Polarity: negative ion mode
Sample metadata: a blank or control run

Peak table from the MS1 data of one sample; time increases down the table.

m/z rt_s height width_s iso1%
222.041 26 7.3e5 30 -
102.008 26 2.7e5 22 -
83.024 28 6.7e5 8 -
82.028 28 1.9e5 26 -
166.009 28 1.9e5 22 -
140.070 28 1.9e5 44 -
124.993 37 5.5e5 42 -
149.987 37 4.2e5 52 -
208.015 45 3.3e5 60 -
137.011 45 3.0e5 36 -
164.016 47 2.7e5 48 -
194.019 47 2.4e5 22 -
124.991 47 2.2e5 32 -
136.019 47 2.1e5 65 -
118.039 53 2.0e5 8 -
106.040 55 1.0e6 8 -
132.055 55 2.4e5 16 -
133.998 59 3.2e6 383 -
166.053 63 6.4e6 64 -
137.011 63 2.5e5 10 -
178.024 71 1.8e5 12 -
149.987 73 4.2e5 30 -
208.015 73 3.3e5 58 -
222.041 75 5.8e5 10 -
208.016 75 2.7e5 55 -
149.999 77 6.1e5 18 -
125.003 77 5.2e5 58 -
124.993 77 4.8e5 20 -
149.987 83 4.0e5 36 -
139.013 83 1.8e5 67 -
180.003 89 2.6e5 103 -
137.011 93 3.7e5 32 -
243.024 93 1.7e5 101 -
325.183 95 4.8e5 10 -
265.147 95 3.5e5 10 -
274.072 95 3.0e5 8 -
339.198 95 2.6e5 10 -
311.167 97 6.5e5 10 -
149.999 97 5.3e5 24 -
292.083 97 5.3e5 8 -
124.994 97 4.7e5 18 -
447.132 97 3.5e5 8 -
241.216 97 3.2e5 22 -
297.152 97 2.5e5 14 -
185.993 99 2.7e6 10 8
311.098 99 9.3e5 10 -
314.076 99 4.8e5 12 -
91.020 99 4.3e5 8 -
447.062 99 3.3e5 8 -
315.074 99 3.0e5 12 -
269.211 99 2.3e5 26 -
194.019 99 2.1e5 20 -
271.227 99 2.0e5 12 -
109.003 101 5.3e6 60 -
313.077 101 2.5e6 12 -
222.041 101 1.4e6 8 -
106.040 101 9.7e5 14 -
83.024 101 6.5e5 8 -
373.043 101 6.0e5 12 36
297.046 101 5.9e5 12 23
124.993 101 5.3e5 48 -
181.027 101 3.3e5 12 -
82.028 101 2.1e5 54 -
304.057 101 2.0e5 12 -
239.058 103 1.1e7 12 -
223.027 103 3.7e6 12 -
240.057 103 1.4e6 10 -
241.055 103 1.1e6 12 -
385.177 103 6.5e5 10 -
355.166 103 3.8e5 8 -
248.079 103 2.8e5 22 -
100.986 103 2.6e5 71 -
136.008 103 1.9e5 61 -
171.137 105 1.7e6 12 -
299.025 105 1.5e6 10 -
225.023 105 4.8e5 16 -
125.003 105 4.5e5 51 -
281.041 105 4.5e5 14 -
224.027 105 4.3e5 12 -
185.153 105 3.6e5 20 -
137.509 105 1.9e5 89 -
163.060 105 1.8e5 71 -
157.122 107 1.1e7 10 9
241.038 107 4.1e5 8 -
199.133 107 2.0e5 22 -
213.148 107 2.0e5 32 -
165.039 109 3.6e7 10 4
149.008 109 3.2e6 10 -
166.039 109 3.2e6 10 -
150.007 109 2.3e5 10 -
143.106 111 6.3e6 8 9
173.117 111 1.9e6 8 -
149.987 111 3.5e5 50 -
302.983 111 2.5e5 10 -
301.004 111 2.0e5 10 -
136.008 111 1.7e5 22 -
106.040 113 1.4e6 10 -
151.997 113 5.7e5 115 -
242.175 113 3.7e5 10 -
99.044 113 3.0e5 14 -
137.011 113 2.9e5 18 -
155.106 113 2.0e5 20 -
129.090 115 5.2e6 10 7
225.006 115 1.9e6 10 -
226.006 115 3.0e5 10 -
185.117 115 2.8e5 38 -
171.101 117 1.5e6 12 12
148.951 117 3.7e5 8 -
127.075 117 2.0e5 55 -
115.075 119 2.6e7 10 6
109.003 119 4.3e6 30 -
159.065 119 1.1e6 8 -
167.019 119 7.7e5 14 -
99.007 119 3.4e5 12 -
187.096 119 2.7e5 18 -
145.085 119 2.3e5 18 -
136.019 119 2.0e5 49 -
159.101 119 2.0e5 36 -
166.053 121 8.0e6 45 -
194.019 121 2.7e5 28 -
159.030 125 3.3e5 18 -
301.010 125 1.9e5 18 -
119.000 125 1.8e5 89 -
367.051 129 1.1e6 331 13
103.039 129 1.0e6 18 -
124.993 131 3.9e5 24 -
151.038 131 3.0e5 22 -
225.015 135 5.3e5 224 -
91.021 137 1.6e6 18 -
106.039 137 7.6e5 12 -
164.679 137 1.8e5 14 -
150.000 139 4.9e5 81 -
295.021 143 2.5e5 16 -
149.987 145 3.7e5 42 -
208.015 145 2.7e5 42 -
194.019 145 2.3e5 14 -
183.012 147 1.2e6 18 19
83.024 150 3.8e5 18 -
183.504 150 3.4e5 10 -
137.011 150 3.1e5 32 -
149.987 152 3.8e5 16 -
198.012 152 1.8e5 18 -
194.019 154 2.6e5 24 -
191.019 154 1.9e5 41 -
109.003 160 5.1e6 19 -
164.009 162 2.5e7 200 -
124.993 162 4.8e5 34 -
125.002 162 4.0e5 49 -
149.987 162 3.9e5 75 -
224.033 162 3.3e5 160 -
208.015 162 3.2e5 30 -
181.026 162 2.2e5 22 -
136.008 162 2.0e5 63 -
124.993 164 4.6e5 41 -
145.998 166 2.6e6 260 -
165.996 168 1.9e5 69 -
179.019 170 1.3e7 73 -
150.001 170 3.4e5 30 -
166.053 172 6.7e6 42 -
168.998 172 3.9e5 22 -
138.939 172 1.8e5 210 -
118.003 174 1.2e7 18 -
222.041 174 8.4e5 16 -
125.003 174 4.3e5 30 -
85.028 178 7.9e5 33 -
207.999 178 3.4e5 71 -
247.523 180 6.3e5 128 42
131.034 180 1.8e5 39 -
106.040 186 9.6e5 16 -
134.034 186 1.9e5 55 -
331.021 192 2.7e5 124 -
220.010 198 3.0e5 14 -
124.993 200 5.0e5 49 -
149.999 202 4.9e5 162 -
194.019 202 2.3e5 28 -
164.016 202 1.8e5 14 -
125.003 204 4.2e5 49 -
102.008 206 2.1e5 139 -
164.001 208 2.0e5 214 -
124.993 210 5.0e5 33 -
166.053 216 6.8e6 19 -
150.990 216 6.9e5 196 -
150.001 216 4.0e5 30 -
136.019 216 1.9e5 85 -
181.027 216 1.8e5 35 -
194.019 218 2.9e5 22 -
208.015 220 3.0e5 77 -
118.003 222 1.3e7 80 -
106.040 222 5.4e5 8 -
159.001 222 1.8e5 77 -
137.011 225 3.6e5 20 -
308.026 225 3.1e5 218 -
155.008 227 2.7e5 280 -
100.002 234 3.9e6 113 4
106.040 236 8.7e5 6 -
178.014 238 1.8e5 67 -
136.019 241 2.2e5 33 -
166.053 243 6.8e6 24 -
125.003 243 4.1e5 37 -
222.041 245 7.2e5 9 -
